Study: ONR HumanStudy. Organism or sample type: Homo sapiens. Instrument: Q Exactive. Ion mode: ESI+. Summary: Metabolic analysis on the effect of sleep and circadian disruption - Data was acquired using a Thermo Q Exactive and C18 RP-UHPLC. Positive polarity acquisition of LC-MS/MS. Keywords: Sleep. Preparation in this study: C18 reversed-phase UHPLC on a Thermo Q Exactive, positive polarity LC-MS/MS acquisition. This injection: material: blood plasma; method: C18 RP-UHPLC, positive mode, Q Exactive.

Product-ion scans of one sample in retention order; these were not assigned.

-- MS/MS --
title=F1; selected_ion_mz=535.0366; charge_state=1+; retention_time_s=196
mz,Intensity [%]
142.0701,9
144.0845,13
183.9542,7
188.0741,100
189.0802,8
201.9646,5
293.9565,17
301.9792,24
302.9874,88
303.9908,14
319.9960,8
347.9673,12
348.9757,46
349.9773,10
350.9777,3
535.0355,14

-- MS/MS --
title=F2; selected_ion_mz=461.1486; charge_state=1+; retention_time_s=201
mz,Intensity [%]
112.9911,6
131.0017,8
149.0128,6
225.0473,5
285.0836,4
287.0955,4
341.1057,32
342.1093,7
397.1393,4
415.0897,4
415.1427,100
416.1462,27

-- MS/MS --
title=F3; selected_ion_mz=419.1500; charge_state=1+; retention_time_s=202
mz,Intensity [%]
58.0089,4
89.0602,11
131.8509,5
133.0662,19
135.0117,7
135.0805,100
149.0252,7
173.0962,50
184.0747,5
235.1173,9
337.2087,5
388.4310,5
401.1440,43
402.1524,8

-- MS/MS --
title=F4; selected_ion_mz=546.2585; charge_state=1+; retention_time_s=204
mz,Intensity [%]
197.0809,100
198.0875,12

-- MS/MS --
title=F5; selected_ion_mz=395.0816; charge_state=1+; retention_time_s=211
mz,Intensity [%]
54.0737,11
56.9891,10
81.0709,21
123.1177,16
133.0650,100
202.1091,13
220.1511,13
282.0739,61
314.0633,19
328.0782,23
372.0718,85
373.0699,14

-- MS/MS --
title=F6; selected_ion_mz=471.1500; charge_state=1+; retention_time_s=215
mz,Intensity [%]
62.0604,4
81.0701,4
84.0810,4
102.0913,100
103.0944,6
123.1168,17
128.1065,5
471.1522,35

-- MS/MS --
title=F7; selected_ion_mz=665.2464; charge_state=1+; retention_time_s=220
mz,Intensity [%]
101.0243,9
146.0620,7
160.0777,8
162.0573,7
187.0892,8
188.0706,100
189.0771,12
205.0987,4
232.0876,8
233.0919,33
234.0977,4
269.0912,16
287.1408,3
291.1005,11
297.0899,4
315.1011,53
315.1382,78
316.1044,13
316.1422,20
333.1087,21
443.1491,7
511.2034,3

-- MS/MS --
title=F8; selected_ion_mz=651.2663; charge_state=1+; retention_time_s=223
mz,Intensity [%]
142.9387,37
162.0933,11
190.0861,43
243.1142,11
255.1131,61
271.1110,22
283.1113,31
284.1181,26
285.1263,21
299.1057,26
299.1430,100
300.1445,11
301.1174,59
302.1276,10
317.1177,27
317.1522,17
333.1482,21
427.1503,65
428.1626,24
429.1675,11
445.1694,28
651.2756,26

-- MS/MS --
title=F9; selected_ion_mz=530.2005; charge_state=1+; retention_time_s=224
mz,Intensity [%]
154.9319,11
172.9427,35
190.9532,27
195.9587,28
213.9692,22
327.1627,6
345.1735,8
363.1845,7
407.1186,11
425.1299,33
426.1335,11
443.1408,100
444.1440,26
445.1402,5
466.1558,5
484.1670,4

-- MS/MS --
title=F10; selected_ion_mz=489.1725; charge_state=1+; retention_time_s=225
mz,Intensity [%]
123.0428,6
154.9333,7
172.9449,26
190.9561,22
213.9718,3
216.8978,3
327.1670,6
345.1792,17
363.1898,15
407.1275,13
425.1308,36
426.1457,4
443.1410,100
444.1440,30
445.1472,5
466.1635,4

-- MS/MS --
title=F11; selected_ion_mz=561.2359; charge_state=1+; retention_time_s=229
mz,Intensity [%]
167.8088,5
191.7914,5
253.0996,11
268.6998,5
297.2661,4
299.1011,100
300.1104,23
313.1222,8
331.1333,11
466.2246,5
528.9321,5
529.2126,14

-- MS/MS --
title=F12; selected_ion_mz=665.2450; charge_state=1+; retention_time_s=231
mz,Intensity [%]
101.0241,16
172.0777,13
187.0896,17
188.0706,84
189.0766,11
205.0975,23
215.0845,15
229.1000,18
232.0876,17
233.0915,48
269.0916,23
291.1008,12
315.1008,94
315.1380,100
316.1050,14
316.1418,15
333.1137,28
341.1177,6
443.1468,24
467.2143,6
511.2000,24
529.2061,18

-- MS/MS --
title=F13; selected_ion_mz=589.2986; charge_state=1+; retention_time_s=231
mz,Intensity [%]
89.0602,4
104.1080,5
134.8857,3
135.1184,2
149.1343,2
184.0757,10
199.0242,13
265.2939,3
303.1439,4
350.3679,2
406.2294,2
414.3037,5
512.1702,3
589.2974,100

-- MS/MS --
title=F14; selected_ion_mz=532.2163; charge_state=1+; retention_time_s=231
mz,Intensity [%]
56.9654,4
89.0600,5
135.1177,4
136.9228,5
154.9320,28
161.1344,4
172.9427,98
174.9402,5
190.9533,100
195.9586,93
197.9555,3
208.9667,5
213.9690,79
357.2802,6
409.1407,5
427.1457,35
428.1546,9
445.1564,73
446.1582,19
468.1797,4
486.1848,19
487.1931,4

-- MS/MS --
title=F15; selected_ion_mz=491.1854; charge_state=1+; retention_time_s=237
mz,Intensity [%]
81.0703,6
99.0803,18
135.0804,100
172.9429,24
190.9527,16
195.9620,10
213.9727,9
329.1815,4
347.1952,11
365.2051,4
409.1416,9
427.1475,21
428.1559,5
445.1565,58
446.1672,12
491.1790,33

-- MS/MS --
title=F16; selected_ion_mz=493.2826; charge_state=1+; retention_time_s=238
mz,Intensity [%]
81.0705,6
99.0804,18
135.0804,100
136.0839,13
267.1398,3

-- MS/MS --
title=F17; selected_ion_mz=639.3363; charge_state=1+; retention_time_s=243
mz,Intensity [%]
147.1182,5
253.1944,100
254.2003,9
271.2046,40
272.2090,5
306.0359,5
344.3022,5
346.1028,5
368.0646,5
405.3731,6
447.2449,25

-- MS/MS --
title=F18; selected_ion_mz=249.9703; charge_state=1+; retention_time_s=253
mz,Intensity [%]
93.0707,8
107.0863,3
109.1019,4
121.1025,8
185.9279,23
203.9385,71
208.9439,69
209.9465,8
226.9543,100
227.9556,13

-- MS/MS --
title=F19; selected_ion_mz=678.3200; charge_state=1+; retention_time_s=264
mz,Intensity [%]
50.9419,3
133.0871,4
184.0741,30
248.0201,4
329.1153,5
357.4288,5
380.0548,4
402.3898,5
483.9398,5
502.2936,100
503.2964,37
504.3079,35
525.7020,5

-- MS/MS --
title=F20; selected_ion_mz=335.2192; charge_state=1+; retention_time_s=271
mz,Intensity [%]
57.0705,2
69.0126,2
72.9950,2
77.9264,2
81.0702,4
82.8856,2
83.9522,2
107.0865,3
184.0759,3
283.1047,3
335.2182,100

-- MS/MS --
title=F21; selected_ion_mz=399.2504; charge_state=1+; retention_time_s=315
mz,Intensity [%]
55.0547,33
57.0703,81
59.0496,8
71.0857,6
83.0856,36
85.0285,9
86.0965,20
98.9841,16
101.0961,43
124.9999,13
143.0104,17
184.0735,87
185.0770,5
199.0732,100
200.0765,8
262.2524,9
264.2682,17
299.1609,35
300.1638,5
319.1940,5
337.2048,6
399.2496,6

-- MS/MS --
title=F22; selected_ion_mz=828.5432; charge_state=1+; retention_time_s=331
mz,Intensity [%]
86.0964,35
95.0853,3
124.9998,5
146.9817,39
184.0733,100
185.0770,4
645.4839,7
646.4875,4
647.4979,5

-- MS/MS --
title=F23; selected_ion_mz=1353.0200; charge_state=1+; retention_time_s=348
mz,Intensity [%]
86.0963,11
146.9817,16
184.0733,100
185.0770,5

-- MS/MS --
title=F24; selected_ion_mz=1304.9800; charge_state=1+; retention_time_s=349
mz,Intensity [%]
81.0705,3
86.0963,48
146.9817,89
184.0733,100
185.0787,3
597.4966,9
598.4971,4
721.4848,5
780.5698,4
781.5693,5

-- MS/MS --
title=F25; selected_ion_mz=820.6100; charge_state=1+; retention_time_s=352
mz,Intensity [%]
86.0964,23
124.9998,5
146.9817,12
162.9556,4
184.0733,100
185.0769,4

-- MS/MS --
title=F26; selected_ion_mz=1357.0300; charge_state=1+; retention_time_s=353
mz,Intensity [%]
86.0963,36
146.9818,74
184.0733,100
185.0793,8
597.4962,9
721.4904,5
780.5695,9
781.5722,6

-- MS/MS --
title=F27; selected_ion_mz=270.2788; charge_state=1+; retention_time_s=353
mz,Intensity [%]
55.0548,20
57.0703,100
69.0705,27
70.0657,22
71.0864,59
80.0433,11
83.0864,51
84.0813,23
85.1018,29
92.0059,14
97.1021,50
97.8972,11
109.1025,12

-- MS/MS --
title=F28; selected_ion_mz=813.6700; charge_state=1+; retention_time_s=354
mz,Intensity [%]
86.0964,12
124.9998,4
146.9818,3
184.0734,100
185.0769,11
186.0777,4

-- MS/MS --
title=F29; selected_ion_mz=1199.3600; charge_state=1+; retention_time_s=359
mz,Intensity [%]
86.0964,36
87.1005,3
146.9817,47
184.0733,100
185.0782,4

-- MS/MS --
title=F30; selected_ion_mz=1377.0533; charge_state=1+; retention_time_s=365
mz,Intensity [%]
57.0706,3
81.0705,5
86.0964,37
95.0861,4
146.9817,100
147.9868,3
184.0735,46
575.5103,3
597.4990,12
598.4933,7
780.5665,3
781.5643,3
1006.3553,4

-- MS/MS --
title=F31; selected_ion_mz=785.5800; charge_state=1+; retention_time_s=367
mz,Intensity [%]
86.0963,11
124.9998,5
184.0732,100
185.0767,11
186.0775,3

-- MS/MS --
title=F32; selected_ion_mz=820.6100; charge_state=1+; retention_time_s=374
mz,Intensity [%]
86.0964,20
124.9997,4
146.9818,13
162.9574,3
184.0733,100
185.0765,5

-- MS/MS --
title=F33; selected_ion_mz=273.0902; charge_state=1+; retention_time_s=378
mz,Intensity [%]
85.8983,2
212.7746,2
273.0935,100

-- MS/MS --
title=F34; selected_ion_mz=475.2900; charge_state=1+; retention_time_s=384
mz,Intensity [%]
57.0707,18
251.0463,75
252.0534,12
307.1083,74
308.1141,10
363.1713,100
364.1754,27
419.2416,11
441.6704,3

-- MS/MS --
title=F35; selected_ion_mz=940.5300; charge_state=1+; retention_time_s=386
mz,Intensity [%]
77.1011,4
86.0963,51
91.9236,4
146.9817,100
214.0625,4
383.2246,4
466.5433,19
621.4965,8
622.4985,9

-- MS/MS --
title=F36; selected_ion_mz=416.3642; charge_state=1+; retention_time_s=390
mz,Intensity [%]
60.0868,3
108.8936,4
124.0899,4
150.0695,29
151.0352,4
151.0752,100
152.0829,7
191.1066,32
295.0246,5
416.3647,93

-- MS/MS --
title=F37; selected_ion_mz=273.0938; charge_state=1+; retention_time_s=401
mz,Intensity [%]
139.1550,2
201.1660,2
257.1718,2
273.0938,100

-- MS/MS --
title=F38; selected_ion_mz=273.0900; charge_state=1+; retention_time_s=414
mz,Intensity [%]
58.8990,1
91.9229,2
143.8951,1
150.1040,2
273.0937,100

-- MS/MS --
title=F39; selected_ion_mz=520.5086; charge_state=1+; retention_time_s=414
mz,Intensity [%]
55.0550,16
57.0707,44
67.0548,18
69.0706,43
71.0861,16
79.0547,28
81.0704,15
83.0862,39
93.0702,15
95.0862,33
97.1018,32
109.1020,14
184.0742,29
264.2722,36
280.2621,86
281.2707,12
415.8564,11
480.5121,82
481.5229,12
502.4979,100
503.5032,54
504.5099,13

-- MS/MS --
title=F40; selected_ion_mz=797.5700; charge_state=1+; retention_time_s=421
mz,Intensity [%]
86.0964,17
124.9999,4
146.9818,11
162.9577,3
184.0734,100
185.0770,7

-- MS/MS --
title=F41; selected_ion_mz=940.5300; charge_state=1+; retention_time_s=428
mz,Intensity [%]
81.0703,3
86.0964,48
91.0546,3
95.0861,3
119.0865,3
146.9818,100
313.2751,3
621.4833,18
622.4985,9
623.5167,4

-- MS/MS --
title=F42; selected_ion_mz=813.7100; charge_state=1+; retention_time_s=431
mz,Intensity [%]
86.0965,16
124.9999,5
146.9818,11
184.0735,100
185.0770,11
186.0778,4
264.2680,13
265.2713,4

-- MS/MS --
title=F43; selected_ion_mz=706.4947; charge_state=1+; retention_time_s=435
mz,Intensity [%]
57.0696,12
184.0734,9
327.0774,11
383.1404,29
384.1436,7
439.2031,53
440.2067,17
495.2660,100
496.2691,37
497.2727,4
551.3289,43
552.3326,18
607.3901,37
608.3939,19
663.4525,20
664.4562,11

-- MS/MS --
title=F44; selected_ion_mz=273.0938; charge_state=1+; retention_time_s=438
mz,Intensity [%]
74.9545,1
158.8692,1
273.0935,100

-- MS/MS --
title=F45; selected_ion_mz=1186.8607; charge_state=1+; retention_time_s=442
mz,Intensity [%]
57.0707,4
86.0964,38
95.0865,5
125.0010,4
146.9818,47
184.0734,100
185.0799,6

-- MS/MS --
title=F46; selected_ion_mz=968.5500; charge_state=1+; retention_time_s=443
mz,Intensity [%]
86.0964,53
146.9818,100
203.8080,6
239.2530,6
281.0571,6
649.5289,14
773.6984,7
848.5408,7

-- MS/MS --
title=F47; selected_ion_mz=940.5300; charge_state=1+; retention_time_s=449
mz,Intensity [%]
57.0707,4
71.0863,4
81.0706,4
85.1020,3
86.0965,61
95.0861,4
146.9819,100
184.0758,4
313.2767,4
621.4835,21
622.5012,10
745.4965,9
804.5741,3
805.5678,4

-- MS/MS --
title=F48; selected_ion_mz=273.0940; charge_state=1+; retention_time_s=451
mz,Intensity [%]
103.1380,1
150.1048,1
189.7855,1
196.9994,1
273.0940,100

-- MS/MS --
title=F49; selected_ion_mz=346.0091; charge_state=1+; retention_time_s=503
mz,Intensity [%]
70.0656,11
112.0995,100
113.1032,7
157.0072,7
172.0299,10
245.9006,7
302.0177,42
322.8655,9
